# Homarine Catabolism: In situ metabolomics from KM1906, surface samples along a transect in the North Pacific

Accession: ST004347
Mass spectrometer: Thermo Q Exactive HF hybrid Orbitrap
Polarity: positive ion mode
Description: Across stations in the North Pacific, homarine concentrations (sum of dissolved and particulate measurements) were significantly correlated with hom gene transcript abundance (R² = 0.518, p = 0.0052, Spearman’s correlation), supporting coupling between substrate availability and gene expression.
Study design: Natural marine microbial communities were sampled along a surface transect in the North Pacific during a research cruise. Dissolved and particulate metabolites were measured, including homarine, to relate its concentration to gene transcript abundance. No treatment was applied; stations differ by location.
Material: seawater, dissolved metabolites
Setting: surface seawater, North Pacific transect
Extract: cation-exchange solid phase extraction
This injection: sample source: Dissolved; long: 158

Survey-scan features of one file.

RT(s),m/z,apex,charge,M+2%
118,121.086,2.9e4,-,-
118,209.139,2.7e4,-,-
118,225.110,2.3e4,-,-
118,401.888,1.9e4,-,-
118,232.191,1.7e4,-,-
119,143.107,8.7e4,-,-
119,185.165,3.6e4,-,-
119,324.217,3.4e4,-,-
119,96.056,3.0e4,-,-
119,120.056,2.5e4,-,-
119,354.994,2.5e4,-,-
119,211.133,2.1e4,-,-
119,199.059,1.9e4,-,-
120,279.134,4.3e4,-,-
120,106.066,2.9e4,-,-
120,313.176,2.6e4,-,-
120,107.061,2.5e4,-,-
120,199.144,2.4e4,-,-
120,148.112,2.4e4,-,-
120,208.096,2.1e4,-,-
120,371.327,1.7e4,-,-
120,174.092,1.7e4,-,-
120,108.045,1.6e4,-,-
121,140.107,9.4e4,-,-
121,148.076,8.2e4,-,-
121,168.066,4.6e4,-,-
121,220.155,2.9e4,-,-
121,171.102,2.7e4,-,-
121,296.171,2.5e4,-,-
121,134.060,2.0e4,-,-
121,166.050,1.9e4,-,-
122,85.065,2.7e4,-,-
122,284.206,2.6e4,-,-
123,196.076,7.8e4,-,-
123,214.180,2.3e4,-,-
123,110.097,1.7e4,-,-
124,155.070,3.1e4,-,-
124,179.118,2.9e4,-,-
124,256.059,2.4e4,-,-
124,177.102,2.3e4,-,-
125,117.103,8.7e4,-,-
125,191.092,8.0e4,-,-
125,343.296,7.0e4,-,-
125,226.129,4.9e4,-,-
125,359.209,2.7e4,-,-
125,138.085,2.7e4,-,-
125,228.233,2.4e4,-,-
125,208.170,2.4e4,-,-
125,187.127,2.0e4,-,-
125,186.186,1.8e4,-,-
125,264.160,1.5e4,-,-
126,344.207,6.2e4,-,-
126,189.074,4.1e4,-,-
126,186.197,2.1e4,-,-
126,339.089,2.0e4,-,-
127,151.087,4.7e4,-,-
127,211.144,4.4e4,-,-
127,182.139,3.9e4,-,-
127,181.134,3.7e4,-,-
127,388.212,3.0e4,-,-
127,113.060,2.5e4,-,-
127,219.048,1.8e4,-,-
128,466.982,8.4e4,-,-
128,284.978,5.5e4,-,-
128,177.112,3.0e4,-,-
128,75.094,2.0e4,-,-
128,189.114,6.3e4,-,-
128,143.118,6.1e4,-,-
128,240.181,5.7e4,-,-
128,134.060,5.6e4,-,-
128,237.986,5.4e4,-,-
128,133.086,4.2e4,-,-
128,134.072,3.7e4,-,-
128,309.088,2.8e4,-,-
128,112.087,2.3e4,-,-
128,680.481,2.1e4,-,-
129,239.984,4.6e4,-,-
129,113.079,4.4e4,-,-
130,312.229,3.3e4,-,-
130,136.112,1.9e4,-,-
130,260.960,1.6e4,-,-
131,136.100,4.8e4,-,-
131,133.076,4.5e4,-,-
131,468.076,3.1e4,-,-
132,230.175,8.7e4,-,-
132,186.055,6.7e4,-,-
132,275.233,5.4e4,-,-
132,162.055,4.6e4,-,-
132,226.084,3.9e4,-,-
132,262.144,3.6e4,-,-
133,128.050,5.3e4,-,-
133,240.066,5.3e4,-,-
133,246.170,5.1e4,-,-
133,244.264,3.7e4,-,-
133,169.076,3.1e4,-,-
133,123.081,2.1e4,-,-
134,248.071,8.9e4,-,-
134,137.071,8.7e4,-,-
134,187.144,8.5e4,-,-
134,99.045,8.2e4,-,-
